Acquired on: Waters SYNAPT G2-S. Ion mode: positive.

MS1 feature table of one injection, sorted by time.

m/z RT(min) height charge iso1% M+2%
789.990 5.36 5.3e2 2 60 -
836.545 5.38 1.1e3 - - -
384.065 5.38 1.0e3 - - -
324.041 5.41 2.3e3 - - -
570.048 5.41 2.2e3 - - -
835.014 5.41 1.8e3 2 52 -
734.051 5.41 8.4e2 - - -
652.056 5.41 8.0e2 - - -
256.066 5.41 6.7e2 - - -
403.049 5.41 5.8e2 - - -
799.053 5.41 5.1e2 - - -
816.054 5.41 5.0e2 - - -
160.034 5.43 2.3e3 - - -
126.022 5.43 1.9e3 - - -
752.509 5.43 1.3e3 2 50 -
349.966 5.43 1.1e3 - - -
759.982 5.43 1.1e3 - - -
742.970 5.43 8.0e2 - - -
669.471 5.43 7.0e2 2 52 -
846.489 5.43 6.1e2 - - -
835.026 5.43 4.9e2 - - -
203.052 5.44 1.5e3 - - -
685.960 5.44 9.4e2 - - -
309.056 5.44 8.8e2 - - -
603.961 5.44 8.4e2 - - -
532.175 5.44 7.2e2 - - -
472.151 5.44 5.7e2 - - -
778.002 5.44 5.5e2 - - -
636.157 5.44 5.2e2 - - -
628.971 5.44 5.1e2 - - -
833.479 5.44 4.8e2 - - -
538.967 5.46 2.5e3 - - -
263.073 5.46 1.9e3 - - -
643.064 5.46 1.6e3 1 24 -
185.030 5.46 1.4e3 - - -
456.964 5.46 1.4e3 - - -
545.016 5.46 1.3e3 - - -
561.059 5.46 1.3e3 - - -
374.962 5.46 1.2e3 - - -
119.008 5.46 1.0e3 - - -
463.014 5.46 9.5e2 - - -
725.066 5.46 8.8e2 - - -
769.044 5.46 7.8e2 - - -
584.027 5.46 7.7e2 - - -
591.003 5.46 6.8e2 - - -
595.044 5.46 6.4e2 - - -
554.154 5.46 6.2e2 - - -
614.173 5.46 6.1e2 - - -
709.026 5.46 5.9e2 - - -
602.039 5.46 5.6e2 - - -
356.030 5.46 5.0e2 - - -
248.149 5.48 2.3e3 - - -
359.030 5.48 2.1e3 - - -
315.054 5.48 1.3e3 - - -
370.050 5.48 1.3e3 - - -
177.013 5.48 1.0e3 - - -
511.041 5.48 1.0e3 - - -
561.064 5.48 9.8e2 - - -
379.121 5.48 8.7e2 - - -
349.036 5.48 6.8e2 - - -
348.067 5.48 6.8e2 - - -
299.070 5.48 6.6e2 - - -
317.108 5.48 6.4e2 - - -
270.131 5.48 6.0e2 - - -
205.056 5.48 6.0e2 - - -
666.030 5.48 5.8e2 - - -
210.997 5.48 5.4e2 - - -
291.092 5.48 5.2e2 - - -
150.054 5.48 5.2e2 - - -
467.162 5.50 2.0e3 - - -
489.143 5.50 1.2e3 - - -
248.098 5.50 9.1e2 - - -
481.152 5.50 8.5e2 - - -
239.138 5.50 8.5e2 - - -
134.096 5.50 7.9e2 - - -
144.927 5.50 6.7e2 - - -
136.940 5.50 6.4e2 - - -
276.091 5.50 5.5e2 - - -
300.946 5.50 5.0e2 - - -
242.050 5.51 1.7e3 - - -
249.024 5.51 1.6e3 - - -
174.013 5.51 1.6e3 - - -
144.047 5.51 9.7e2 - - -
277.998 5.51 9.4e2 - - -
338.019 5.51 8.8e2 - - -
195.995 5.51 7.2e2 - - -
252.026 5.51 4.9e2 - - -
316.040 5.51 4.9e2 - - -
192.024 5.53 2.3e3 - - -
141.066 5.53 1.8e3 - - -
331.122 5.53 1.0e3 - - -
218.051 5.53 1.0e3 - - -
274.027 5.53 8.4e2 - - -
158.018 5.53 8.0e2 - - -
220.069 5.53 8.0e2 - - -
262.993 5.53 6.4e2 - - -
196.963 5.53 4.7e2 - - -
219.035 5.55 1.9e3 - - -
251.136 5.55 1.8e3 1 21 -
263.137 5.55 9.8e2 - - -
